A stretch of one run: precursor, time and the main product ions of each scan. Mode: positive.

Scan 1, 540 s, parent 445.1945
Mass, Rel. Int.
250.057, 8
278.087, 17
306.120, 46
324.985, 10
335.095, 6
341.018, 100
351.087, 16
381.045, 8
407.153, 6
411.129, 6
425.033, 11
429.093, 43
443.047, 6
445.193, 32

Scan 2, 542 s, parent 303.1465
Mass, Rel. Int.
183.932, 1
217.990, 1
220.866, 1
220.952, 2
229.160, 1
231.170, 1
256.896, 1
261.871, 1
261.976, 1
262.179, 2
285.175, 1
285.222, 1
287.045, 1
303.146, 100

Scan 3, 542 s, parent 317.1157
Mass, Rel. Int.
111.111, 1
219.992, 1
235.024, 1
247.865, 1
264.021, 1
270.878, 1
276.052, 5
283.048, 1
284.045, 1
289.125, 1
299.078, 1
299.199, 1
299.273, 1
317.116, 100

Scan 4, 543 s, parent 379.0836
Mass, Rel. Int.
149.023, 14
164.965, 4
181.119, 6
186.086, 6
204.958, 45
248.948, 100
266.961, 9
321.181, 4
321.204, 5
323.024, 34
335.096, 20
338.172, 4
361.142, 9
379.084, 96

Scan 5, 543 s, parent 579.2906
Mass, Rel. Int.
301.141, 100
579.293, 18

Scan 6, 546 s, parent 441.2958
Mass, Rel. Int.
139.075, 1
197.060, 1
201.119, 1
221.091, 1
247.202, 1
315.195, 1
369.101, 19
369.374, 2
373.196, 1
383.310, 2
395.055, 3
423.357, 3
424.345, 1
441.297, 100

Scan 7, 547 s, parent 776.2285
Mass, Rel. Int.
223.066, 2
281.052, 9
341.023, 4
355.072, 14
371.102, 45
429.091, 6
445.119, 29
503.107, 19
519.135, 4
708.172, 3
725.165, 3
741.199, 23
776.232, 100

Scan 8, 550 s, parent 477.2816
Mass, Rel. Int.
357.145, 1
374.117, 1
395.134, 2
395.149, 2
409.098, 1
409.127, 1
431.123, 1
432.289, 1
436.137, 1
436.165, 2
459.415, 1
459.456, 1
460.286, 1
477.282, 100

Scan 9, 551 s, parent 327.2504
Mass, Rel. Int.
98.984, 2
135.118, 1
174.992, 3
181.106, 1
191.093, 1
205.101, 1
241.161, 1
250.999, 2
267.199, 1
267.904, 1
286.185, 1
309.230, 1
310.227, 1
327.250, 100

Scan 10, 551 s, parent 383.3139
Mass, Rel. Int.
105.033, 1
151.096, 1
167.066, 1
179.089, 1
180.090, 1
181.084, 1
263.146, 1
315.199, 1
327.141, 1
327.152, 1
341.903, 1
342.185, 1
365.345, 1
383.313, 100

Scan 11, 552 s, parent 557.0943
Mass, Rel. Int.
373.096, 1
374.100, 1
475.096, 1
489.147, 1
539.424, 1
540.424, 2
555.370, 1
557.094, 100

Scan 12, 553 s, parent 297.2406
Mass, Rel. Int.
248.989, 5
265.020, 14
281.052, 100
297.240, 26

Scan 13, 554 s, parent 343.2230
Mass, Rel. Int.
105.033, 1
157.047, 4
163.074, 1
173.132, 1
193.069, 2
240.228, 1
251.133, 1
281.055, 2
301.140, 2
302.085, 3
302.138, 2
302.149, 3
325.206, 5
343.222, 100

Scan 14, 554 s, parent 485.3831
Mass, Rel. Int.
133.083, 1
359.207, 2
444.058, 1
444.089, 1
485.382, 100

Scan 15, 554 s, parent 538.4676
Mass, Rel. Int.
147.065, 5
271.263, 8
281.051, 55
282.052, 24
283.049, 71
329.306, 6
343.013, 9
415.037, 5
416.042, 5
417.034, 32
505.107, 100
521.138, 69
521.441, 20
538.470, 32

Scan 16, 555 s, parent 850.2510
Mass, Rel. Int.
281.050, 3
297.081, 3
341.017, 1
355.070, 18
371.101, 22
429.086, 6
445.121, 16
463.132, 2
503.106, 4
519.141, 4
577.128, 4
593.151, 2
815.210, 16
850.249, 100

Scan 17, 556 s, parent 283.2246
Mass, Rel. Int.
114.962, 6
149.094, 7
156.871, 5
172.863, 16
200.857, 34
213.888, 45
228.865, 6
241.886, 74
247.244, 5
250.989, 5
265.216, 5
265.252, 9
267.017, 6
283.225, 100

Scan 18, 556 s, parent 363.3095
Mass, Rel. Int.
89.060, 7
133.087, 11
177.112, 7
195.122, 33
219.101, 7
229.068, 4
247.168, 6
281.118, 23
307.186, 7
317.245, 7
322.032, 5
322.145, 83
346.222, 4
363.305, 100

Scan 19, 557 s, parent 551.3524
Mass, Rel. Int.
147.065, 1
301.269, 1
359.317, 4
469.292, 3
475.405, 2
518.123, 1
551.353, 100

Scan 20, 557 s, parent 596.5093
Mass, Rel. Int.
117.092, 1
175.132, 1
177.111, 2
213.223, 2
241.260, 1
271.264, 5
329.305, 6
387.346, 4
403.342, 1
445.383, 2
578.133, 2
578.497, 1
579.483, 19
596.508, 100

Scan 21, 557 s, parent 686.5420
Mass, Rel. Int.
221.173, 1
257.250, 2
281.054, 2
301.271, 3
355.070, 6
356.067, 1
371.103, 7
372.101, 2
408.310, 2
429.091, 3
431.083, 2
535.419, 4
669.524, 7
686.541, 100

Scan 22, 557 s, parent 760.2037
Mass, Rel. Int.
223.060, 2
281.046, 3
355.072, 8
371.101, 23
429.091, 5
445.115, 4
447.090, 2
503.117, 2
504.112, 3
637.088, 2
653.126, 1
725.164, 3
742.195, 2
760.206, 100

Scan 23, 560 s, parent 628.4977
Mass, Rel. Int.
223.061, 7
281.052, 4
285.279, 3
297.089, 4
341.018, 3
355.068, 24
371.102, 59
429.084, 4
445.120, 13
593.158, 6
611.475, 16
628.501, 100

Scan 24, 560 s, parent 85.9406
Mass, Rel. Int.
61.927, 100
68.054, 16
69.070, 18
71.991, 8

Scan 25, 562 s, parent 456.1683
Mass, Rel. Int.
242.993, 7
280.029, 10
299.061, 36
311.154, 8
313.078, 8
340.085, 17
373.132, 68
374.723, 9
410.245, 9
415.132, 19
421.231, 13
421.413, 13
439.331, 10
456.171, 100

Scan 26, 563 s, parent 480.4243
Mass, Rel. Int.
133.087, 7
223.063, 9
271.263, 30
281.052, 12
297.082, 15
329.304, 13
371.103, 8
398.139, 10
435.375, 13
439.167, 8
439.246, 9
463.123, 7
463.401, 97
480.426, 100

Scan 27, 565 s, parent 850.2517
Mass, Rel. Int.
223.062, 2
281.051, 3
297.082, 2
341.016, 2
355.069, 19
371.100, 24
429.087, 6
445.119, 18
463.130, 1
503.108, 4
519.142, 4
577.126, 3
815.215, 15
850.249, 100

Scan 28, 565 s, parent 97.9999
Mass, Rel. Int.
57.934, 100
69.994, 30
79.001, 10
81.937, 5
83.938, 33
83.996, 61
84.945, 9
85.939, 6
98.001, 6

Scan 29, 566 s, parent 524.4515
Mass, Rel. Int.
89.061, 4
131.107, 4
257.248, 25
315.289, 16
373.334, 6
483.198, 5
483.711, 2
507.427, 62
524.453, 100

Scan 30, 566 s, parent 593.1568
Mass, Rel. Int.
221.082, 8
281.051, 10
355.070, 100
371.104, 8
552.041, 4
575.353, 8
576.364, 15
577.121, 8
593.157, 22

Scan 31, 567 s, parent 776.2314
Mass, Rel. Int.
223.065, 3
266.999, 1
281.051, 6
297.083, 4
341.019, 3
355.070, 13
371.101, 35
389.111, 3
429.090, 12
445.119, 20
503.108, 13
519.140, 6
741.195, 15
776.232, 100

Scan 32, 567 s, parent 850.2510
Mass, Rel. Int.
281.051, 3
297.082, 2
341.019, 2
355.071, 15
371.101, 23
389.118, 1
429.091, 5
445.121, 17
463.133, 1
503.108, 4
519.140, 3
577.131, 3
815.217, 15
850.253, 100

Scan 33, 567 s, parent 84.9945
Mass, Rel. Int.
59.930, 100
70.992, 14
84.994, 17

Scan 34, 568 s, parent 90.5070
Mass, Rel. Int.
57.935, 72
69.994, 90
78.999, 7
83.937, 18
83.997, 100
84.945, 12

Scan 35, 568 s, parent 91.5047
Mass, Rel. Int.
59.930, 81
70.991, 85
79.997, 5
84.994, 100
85.933, 21
86.941, 15

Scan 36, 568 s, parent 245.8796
Mass, Rel. Int.
100.957, 10
117.958, 25
156.992, 9
169.867, 7
176.861, 36
199.872, 8
204.859, 72
204.990, 13
205.015, 8
217.885, 100
232.860, 24
245.883, 52

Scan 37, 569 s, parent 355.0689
Mass, Rel. Int.
73.047, 3
230.868, 3
254.867, 24
258.860, 7
266.998, 19
272.881, 17
295.898, 10
313.808, 5
313.906, 16
314.135, 4
314.168, 4
314.216, 3
324.986, 3
355.070, 100

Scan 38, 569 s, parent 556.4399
Mass, Rel. Int.
133.088, 4
177.111, 3
223.063, 17
257.247, 3
281.050, 12
297.082, 20
299.079, 4
355.069, 15
357.066, 6
371.100, 34
373.098, 7
515.095, 2
539.413, 37
556.441, 100

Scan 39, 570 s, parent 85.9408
Mass, Rel. Int.
57.937, 5
61.927, 100
69.072, 6
71.988, 10
77.919, 6

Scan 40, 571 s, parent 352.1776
Mass, Rel. Int.
181.051, 17
193.051, 23
195.067, 18
227.059, 35
264.923, 13
269.102, 22
269.849, 18
309.143, 15
310.882, 23
310.924, 14
311.150, 100
317.286, 33
335.296, 59
352.179, 67

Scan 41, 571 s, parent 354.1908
Mass, Rel. Int.
103.074, 22
133.098, 12
169.037, 10
173.010, 15
175.133, 17
229.050, 12
251.021, 8
271.108, 9
271.887, 9
313.147, 100
313.220, 21
313.327, 11
319.304, 12
336.329, 14

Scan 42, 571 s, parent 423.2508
Mass, Rel. Int.
341.197, 100
382.085, 5
382.225, 38
423.255, 37

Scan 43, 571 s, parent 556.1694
Mass, Rel. Int.
133.086, 12
177.112, 11
223.066, 40
225.059, 14
281.053, 35
297.084, 40
299.078, 12
355.072, 46
357.069, 12
371.102, 76
371.229, 11
373.099, 30
539.417, 100
556.175, 65

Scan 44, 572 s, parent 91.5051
Mass, Rel. Int.
59.930, 84
70.991, 89
79.996, 6
84.995, 100
85.933, 21
86.941, 17

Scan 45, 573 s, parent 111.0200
Mass, Rel. Int.
57.935, 15
69.069, 13
69.994, 83
78.999, 6
83.996, 100
84.945, 5
97.953, 13
97.999, 9
98.961, 44

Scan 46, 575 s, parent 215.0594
Mass, Rel. Int.
84.959, 7
127.006, 100
140.917, 38
170.927, 9
215.059, 5

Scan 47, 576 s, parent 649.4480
Mass, Rel. Int.
393.175, 1
567.401, 3
603.407, 1
606.226, 1
608.435, 2
628.981, 1
649.449, 100

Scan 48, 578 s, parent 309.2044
Mass, Rel. Int.
184.889, 2
185.891, 3
207.033, 3
226.912, 3
254.870, 7
268.179, 2
272.015, 3
272.881, 6
279.227, 3
281.038, 5
288.055, 5
289.054, 29
290.893, 3
309.203, 100

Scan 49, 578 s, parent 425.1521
Mass, Rel. Int.
133.087, 4
239.152, 4
240.150, 5
257.250, 5
295.196, 10
297.188, 6
297.203, 5
343.195, 22
365.195, 11
383.793, 3
384.198, 5
384.230, 11
408.339, 68
425.151, 100

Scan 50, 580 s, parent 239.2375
Mass, Rel. Int.
57.072, 7
69.070, 5
123.116, 6
125.992, 5
133.090, 5
156.889, 100
156.957, 10
169.107, 5
197.919, 22
221.077, 5

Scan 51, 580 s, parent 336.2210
Mass, Rel. Int.
89.060, 6
151.095, 14
295.021, 5
295.195, 100
319.288, 42
336.219, 6

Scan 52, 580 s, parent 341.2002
Mass, Rel. Int.
84.961, 6
212.861, 6
240.871, 8
243.206, 4
284.047, 7
284.065, 5
293.038, 9
295.197, 100
299.907, 19
300.189, 7
300.298, 7
323.233, 18
341.200, 34

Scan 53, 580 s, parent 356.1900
Mass, Rel. Int.
161.098, 45
177.091, 23
232.889, 23
249.183, 94
255.870, 78
259.860, 24
266.992, 41
268.000, 61
273.876, 41
296.895, 58
313.906, 22
314.906, 100
315.159, 20
315.185, 22

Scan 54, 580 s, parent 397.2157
Mass, Rel. Int.
160.993, 5
172.991, 5
175.007, 4
310.165, 4
314.165, 6
315.163, 100
356.191, 35
397.218, 12

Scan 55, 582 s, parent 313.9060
Mass, Rel. Int.
168.867, 10
184.862, 4
196.867, 7
200.858, 18
230.871, 6
231.857, 7
231.908, 9
254.868, 100
258.864, 26
272.880, 49
281.052, 54
295.896, 14
297.080, 9
313.910, 7

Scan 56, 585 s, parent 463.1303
Mass, Rel. Int.
149.044, 13
167.057, 5
207.032, 18
223.065, 81
267.000, 12
281.052, 100
297.083, 44
355.071, 45
371.102, 36
381.125, 10
385.815, 7
422.148, 9
429.094, 8
445.120, 10

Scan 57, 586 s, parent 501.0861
Mass, Rel. Int.
418.767, 4
419.159, 6
459.679, 1
459.714, 2
460.105, 4
501.085, 100

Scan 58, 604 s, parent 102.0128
Mass, Rel. Int.
60.986, 100
74.060, 7
102.012, 21

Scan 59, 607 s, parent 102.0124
Mass, Rel. Int.
60.986, 100
61.008, 5
102.013, 20

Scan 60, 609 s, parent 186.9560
Mass, Rel. Int.
55.934, 28
56.942, 6
72.936, 7
96.960, 7
97.968, 28
100.931, 41
100.955, 7
105.934, 18
117.934, 22
128.950, 40
141.958, 42
144.921, 8
145.929, 100
186.956, 5

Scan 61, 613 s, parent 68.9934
Mass, Rel. Int.
55.934, 100
62.484, 12
68.993, 9

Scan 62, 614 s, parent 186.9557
Mass, Rel. Int.
55.934, 31
56.942, 9
72.936, 8
73.944, 5
96.960, 7
97.968, 33
100.931, 45
105.934, 17
117.934, 23
128.950, 42
141.958, 43
144.921, 9
145.929, 100
186.956, 5

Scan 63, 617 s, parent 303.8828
Mass, Rel. Int.
111.116, 8
143.859, 8
172.862, 100
174.877, 14
199.172, 5
218.867, 8
262.857, 85
303.884, 8

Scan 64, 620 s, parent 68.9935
Mass, Rel. Int.
55.934, 100
62.483, 28
68.994, 6

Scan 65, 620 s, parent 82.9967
Mass, Rel. Int.
55.054, 58
55.934, 100
68.993, 82
71.929, 10
72.936, 18
78.000, 5
82.997, 25

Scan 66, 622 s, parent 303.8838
Mass, Rel. Int.
111.117, 11
128.872, 4
143.858, 8
172.862, 99
174.878, 18
199.170, 8
218.867, 8
262.857, 100
303.883, 12

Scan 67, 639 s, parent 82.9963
Mass, Rel. Int.
55.054, 67
55.934, 100
68.994, 96
69.937, 4
71.929, 7
72.937, 37
82.997, 38

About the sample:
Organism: Escherichia coli
MS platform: TripleTOF 6600
Sample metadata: time: 5 h (logarithmic phase); strain: W3110
Project: Multi-omics of E coli W3110 microbeMASST submission
